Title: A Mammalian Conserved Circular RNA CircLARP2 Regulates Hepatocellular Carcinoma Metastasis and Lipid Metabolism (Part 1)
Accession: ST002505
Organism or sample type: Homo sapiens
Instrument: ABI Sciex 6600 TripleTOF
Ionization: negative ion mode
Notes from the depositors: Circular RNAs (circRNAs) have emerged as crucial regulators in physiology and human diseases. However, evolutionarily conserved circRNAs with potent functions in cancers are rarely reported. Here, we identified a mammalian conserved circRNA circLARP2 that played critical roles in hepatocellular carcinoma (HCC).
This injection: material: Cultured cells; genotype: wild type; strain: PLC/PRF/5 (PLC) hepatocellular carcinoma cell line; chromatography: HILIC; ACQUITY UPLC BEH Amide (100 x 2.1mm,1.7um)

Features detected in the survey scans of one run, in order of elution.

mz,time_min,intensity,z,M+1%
163.565,4.15,3.8e3,-,-
647.109,4.15,3.2e3,-,-
648.157,4.15,2.1e3,-,-
506.094,4.15,1.8e3,-,-
746.135,4.15,1.5e3,-,-
768.087,4.15,1.3e3,-,-
447.135,4.15,1.1e3,-,-
143.106,4.15,1.1e3,-,-
383.952,4.15,1.0e3,-,-
116.051,4.16,9.2e3,-,-
483.084,4.16,8.3e3,-,-
563.061,4.16,6.8e3,1,29
142.067,4.16,5.8e3,1,13
805.109,4.16,2.6e3,-,-
766.107,4.16,2.6e3,-,-
663.042,4.16,2.3e3,-,-
544.047,4.16,2.2e3,-,-
277.013,4.16,2.0e3,-,-
543.107,4.16,1.7e3,-,-
522.039,4.16,1.7e3,-,-
581.057,4.16,1.4e3,-,-
447.070,4.16,1.3e3,-,-
164.565,4.16,1.1e3,-,-
219.179,4.16,1.0e3,-,-
360.024,4.17,8.4e3,1,13
504.092,4.17,6.2e3,-,-
280.101,4.17,5.6e3,1,14
661.035,4.17,4.2e3,-,-
217.005,4.17,3.9e3,-,-
399.037,4.17,3.6e3,-,-
542.048,4.17,3.4e3,-,-
534.973,4.17,2.8e3,-,-
460.001,4.17,2.8e3,-,-
100.043,4.17,2.4e3,-,-
497.005,4.17,2.3e3,-,-
759.020,4.17,2.2e3,-,-
798.035,4.17,1.8e3,-,-
112.040,4.17,1.8e3,-,-
856.991,4.17,1.6e3,-,-
603.069,4.17,1.4e3,-,-
